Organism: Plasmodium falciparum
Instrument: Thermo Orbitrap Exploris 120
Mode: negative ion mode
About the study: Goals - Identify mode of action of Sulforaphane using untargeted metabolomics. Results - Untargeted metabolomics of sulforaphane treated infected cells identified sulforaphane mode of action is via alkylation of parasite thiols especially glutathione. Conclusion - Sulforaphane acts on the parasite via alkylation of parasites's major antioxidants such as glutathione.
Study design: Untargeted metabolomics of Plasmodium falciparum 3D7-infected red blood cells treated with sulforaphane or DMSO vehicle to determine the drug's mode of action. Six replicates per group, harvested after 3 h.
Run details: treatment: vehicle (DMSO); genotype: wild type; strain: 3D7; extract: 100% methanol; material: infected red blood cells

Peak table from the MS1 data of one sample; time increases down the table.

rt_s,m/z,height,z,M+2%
840,729.521,3.2e5,1,-
840,115.004,1.9e5,-,-
840,240.880,1.3e5,-,-
840,280.873,8.7e4,-,-
840,149.009,6.8e4,-,-
841,174.908,8.3e4,-,-
841,147.030,6.4e4,-,-
842,96.970,5.4e5,-,-
842,166.984,1.5e5,-,-
842,310.878,1.2e5,-,-
842,239.140,9.1e4,-,-
843,713.474,1.4e5,1,40
843,366.844,9.2e4,-,-
844,204.913,2.6e5,-,-
844,244.906,2.2e5,-,-
845,326.851,1.5e5,-,-
845,178.934,1.0e5,-,-
845,240.890,9.3e4,-,-
846,260.880,3.3e5,-,-
846,741.497,1.3e5,1,-
846,278.188,7.9e4,-,-
846,448.790,6.6e4,-,-
846,296.856,6.5e4,-,-
846,344.823,6.2e4,-,-
847,382.818,1.3e5,-,-
847,182.931,6.9e4,-,-
848,342.825,2.3e5,-,-
848,138.941,1.4e5,-,-
848,256.864,1.0e5,-,-
848,464.764,8.5e4,-,-
848,220.887,5.6e5,-,-
848,399.250,1.0e5,-,-
848,222.885,7.8e4,-,-
849,398.792,1.6e5,-,-
849,278.852,1.0e5,-,-
849,312.830,7.1e4,-,-
850,276.854,4.4e5,-,-
850,139.975,3.3e5,-,-
850,480.738,1.4e5,-,-
850,320.843,6.9e4,-,-
851,360.797,1.1e5,-,-
851,154.062,8.4e4,-,-
851,451.345,6.2e4,-,-
852,358.799,3.9e5,-,-
852,496.712,2.5e5,-,-
852,272.838,1.1e5,-,-
852,498.710,8.8e4,-,-
852,451.349,7.1e4,-,-
852,420.800,6.6e4,-,-
853,194.906,2.7e5,-,-
853,414.766,2.2e5,-,-
853,596.668,1.1e5,-,-
853,458.756,7.9e4,-,-
853,416.764,6.8e4,-,-
854,634.624,9.1e4,-,-
855,552.678,6.4e4,-,-
856,598.666,6.3e4,-,-
858,154.915,5.8e5,-,-
859,451.308,7.0e4,-,-
862,434.736,6.1e4,-,-
863,636.686,2.0e5,-,-
863,988.422,7.8e4,-,-
864,536.730,2.9e5,-,-
864,75.278,1.2e5,-,-
865,650.598,2.9e5,-,-
865,914.509,1.0e5,1,-
865,116.962,7.9e4,-,-
865,782.553,7.6e4,-,-
866,712.598,2.8e5,1,-
866,750.554,1.8e5,-,-
866,119.002,1.2e5,-,-
866,524.708,1.1e5,-,-
866,836.599,8.1e4,-,-
866,654.594,6.5e4,-,-
867,474.730,5.2e5,-,-
867,141.974,1.3e5,-,-
867,594.663,1.2e5,1,-
867,638.684,1.1e5,-,-
867,952.465,8.6e4,-,-
867,695.619,8.3e4,-,-
867,662.619,7.7e4,-,-
867,762.576,7.0e4,-,-
868,436.774,6.0e5,-,-
868,674.642,3.8e5,1,-
868,97.984,3.1e5,-,-
868,254.872,1.8e5,-,-
868,890.464,1.5e5,-,-
868,926.422,9.3e4,-,-
868,928.420,9.1e4,-,-
868,776.597,9.0e4,-,-
868,764.575,9.0e4,-,-
868,516.681,8.5e4,-,-
868,781.554,7.9e4,-,-
868,783.553,7.9e4,-,-
868,724.620,7.2e4,-,-
868,892.463,7.1e4,-,-
869,568.652,1.5e5,-,-
869,118.918,1.3e5,-,-
869,260.906,1.2e5,-,-
869,793.576,6.6e4,-,-
